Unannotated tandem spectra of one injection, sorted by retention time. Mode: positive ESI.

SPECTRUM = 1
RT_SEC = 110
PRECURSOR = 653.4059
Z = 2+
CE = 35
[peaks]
[1184.7135]=72
[1167.6925]=9
[1080.6454]=14
[832.1656]=9
[784.4886]=10
[684.3099]=8
[592.8590]=12
[462.7315]=7
[462.5154]=9
[435.6740]=7
[373.2170]=12
[284.8677]=8
[283.1752]=9
[269.1527]=16
[251.1428]=8
[243.1508]=8
[227.8090]=7
[227.2002]=9
[225.1275]=39
[221.1384]=18
[211.9611]=8
[199.1252]=9
[178.1312]=7
[177.1123]=29
[173.4576]=100
[173.0047]=7
[158.1506]=7
[149.0963]=7
[147.0806]=23
[139.8723]=6
[133.0858]=58
[131.0854]=11
[131.0705]=8
[126.1227]=6
[121.0645]=19
[117.0904]=7

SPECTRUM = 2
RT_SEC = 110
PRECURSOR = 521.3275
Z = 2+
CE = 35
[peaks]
[921.5613]=6
[920.5566]=32
[903.5302]=7
[269.1539]=5
[225.1276]=10
[177.1120]=6
[173.4572]=7
[147.0804]=7
[133.0858]=15
[121.0646]=7
[105.0697]=100

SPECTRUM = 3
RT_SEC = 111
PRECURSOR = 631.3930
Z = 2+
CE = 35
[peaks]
[1141.6978]=22
[1140.6864]=100
[1123.6604]=16
[671.9604]=11
[382.7382]=9
[373.2159]=20
[323.8795]=10
[283.1768]=10
[269.1530]=13
[258.6088]=10
[244.3015]=10
[227.2011]=10
[225.1276]=49
[221.1387]=29
[206.8829]=8
[199.1253]=11
[192.4486]=9
[185.4629]=7
[177.1121]=32
[173.4584]=68
[165.5921]=8
[147.4033]=9
[147.3753]=11
[147.3658]=22
[147.3560]=30
[147.3446]=15
[147.3370]=13
[147.1373]=8
[147.0804]=22
[143.2516]=7
[133.0858]=56
[131.0700]=11
[129.4908]=8
[127.4144]=7
[121.0648]=17
[117.2257]=7

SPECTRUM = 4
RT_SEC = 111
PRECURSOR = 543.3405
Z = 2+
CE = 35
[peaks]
[965.5861]=6
[964.5827]=37
[947.5577]=8
[860.5199]=5
[225.1273]=6
[177.1121]=5
[173.4569]=14
[133.0858]=14
[121.0646]=5
[105.0698]=100

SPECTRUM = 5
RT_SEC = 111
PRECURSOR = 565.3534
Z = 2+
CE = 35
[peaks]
[1009.6133]=23
[1008.6091]=100
[991.5806]=19
[929.2576]=10
[904.5469]=18
[887.5284]=8
[857.4911]=6
[755.0477]=7
[557.8396]=9
[524.5013]=7
[524.1434]=7
[490.0229]=6
[468.4586]=6
[374.6259]=6
[373.2174]=10
[269.1538]=14
[251.1424]=8
[229.3612]=6
[225.1276]=35
[221.1387]=7
[220.2162]=6
[219.7804]=5
[209.1178]=7
[200.6715]=6
[177.1124]=16
[173.4595]=82
[149.0960]=9
[147.0805]=22
[137.1935]=5
[133.0858]=35
[131.0854]=7
[131.0699]=6
[127.5693]=6
[127.3463]=5
[121.0646]=19
[106.0731]=11

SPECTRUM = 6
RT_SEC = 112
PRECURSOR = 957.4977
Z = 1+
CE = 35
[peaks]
[929.1605]=100
[754.2748]=96
[410.5003]=86
[357.2642]=86
[334.7073]=81
[259.8247]=83
[185.0336]=68
[150.8804]=80
[132.0068]=65
[114.0802]=54
[112.9734]=57

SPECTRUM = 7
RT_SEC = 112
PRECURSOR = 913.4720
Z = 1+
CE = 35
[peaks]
[913.4715]=100
[651.9670]=5
[623.9794]=5
[571.7117]=5
[337.6572]=5
[297.7330]=6
[243.3013]=5
[243.2455]=5
[144.0036]=4
[127.9493]=3
[101.1169]=3

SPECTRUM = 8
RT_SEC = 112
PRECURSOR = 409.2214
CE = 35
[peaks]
[322.8466]=59
[282.1487]=55
[196.1261]=54
[195.1226]=100
[161.2119]=56
[101.0596]=57
[89.0596]=58
[70.0650]=100

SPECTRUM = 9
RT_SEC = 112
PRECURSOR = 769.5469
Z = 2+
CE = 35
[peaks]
[1301.9243]=12
[1257.8977]=15
[1080.7961]=8
[916.5610]=10
[769.5479]=28
[761.0314]=11
[586.2016]=8
[499.3004]=8
[385.3670]=12
[356.2950]=9
[342.3444]=9
[341.3411]=20
[297.3150]=11
[283.1754]=10
[252.3837]=8
[251.6663]=11
[250.5102]=7
[243.1517]=8
[229.6515]=11
[221.1387]=21
[213.3786]=7
[208.9007]=7
[199.1258]=9
[183.3393]=6
[178.1161]=8
[177.1119]=52
[173.4611]=80
[155.0989]=12
[144.8611]=6
[144.5419]=6
[139.7911]=7
[136.4036]=5
[133.0858]=100
[131.0702]=6

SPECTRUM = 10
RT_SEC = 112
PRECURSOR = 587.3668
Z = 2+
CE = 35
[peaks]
[1053.6365]=21
[1052.6357]=100
[1035.6082]=14
[948.5729]=14
[780.2125]=9
[701.2097]=9
[682.4221]=8
[624.3325]=9
[561.0841]=10
[472.9038]=9
[373.2184]=12
[269.1540]=14
[251.1434]=11
[227.2004]=10
[225.1276]=31
[221.1389]=14
[198.6142]=7
[191.2619]=7
[177.1123]=30
[173.4655]=20
[173.4560]=48
[147.0803]=15
[140.2370]=6
[133.0858]=51
[132.0141]=6
[124.4363]=6
[121.0647]=21
[119.4778]=6

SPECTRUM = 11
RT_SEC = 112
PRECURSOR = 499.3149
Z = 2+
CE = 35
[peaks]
[877.5342]=5
[876.5305]=30
[859.5033]=8
[225.1273]=8
[177.1121]=5
[173.4600]=9
[147.0803]=6
[133.0858]=14
[121.0646]=8
[105.0697]=100

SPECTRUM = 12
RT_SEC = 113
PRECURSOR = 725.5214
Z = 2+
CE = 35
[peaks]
[1124.8175]=9
[1092.6703]=10
[961.5899]=9
[960.3165]=8
[916.5668]=11
[725.5231]=13
[663.4123]=8
[637.5284]=7
[630.8224]=7
[459.6530]=7
[441.2693]=7
[397.2436]=8
[394.6637]=7
[386.3735]=8
[342.3448]=9
[341.3417]=17
[309.1912]=7
[283.1752]=7
[265.1644]=7
[243.1519]=11
[228.5003]=6
[221.1382]=28
[214.7652]=7
[209.4980]=7
[207.6390]=7
[206.3218]=6
[199.1253]=16
[177.1121]=56
[175.0960]=16
[173.4591]=91
[155.0992]=7
[138.1515]=5
[134.9548]=6
[133.0858]=100
[131.0702]=9
[124.0619]=6

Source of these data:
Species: Homo sapiens
Instrument: Obitrap ID-X Tribrid
Method: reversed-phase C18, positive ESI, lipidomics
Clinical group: deceased body donor
Material: tibial bone
Decomposition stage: Fresh
Time: 2-10 days (fresh, pre-placement)
Study: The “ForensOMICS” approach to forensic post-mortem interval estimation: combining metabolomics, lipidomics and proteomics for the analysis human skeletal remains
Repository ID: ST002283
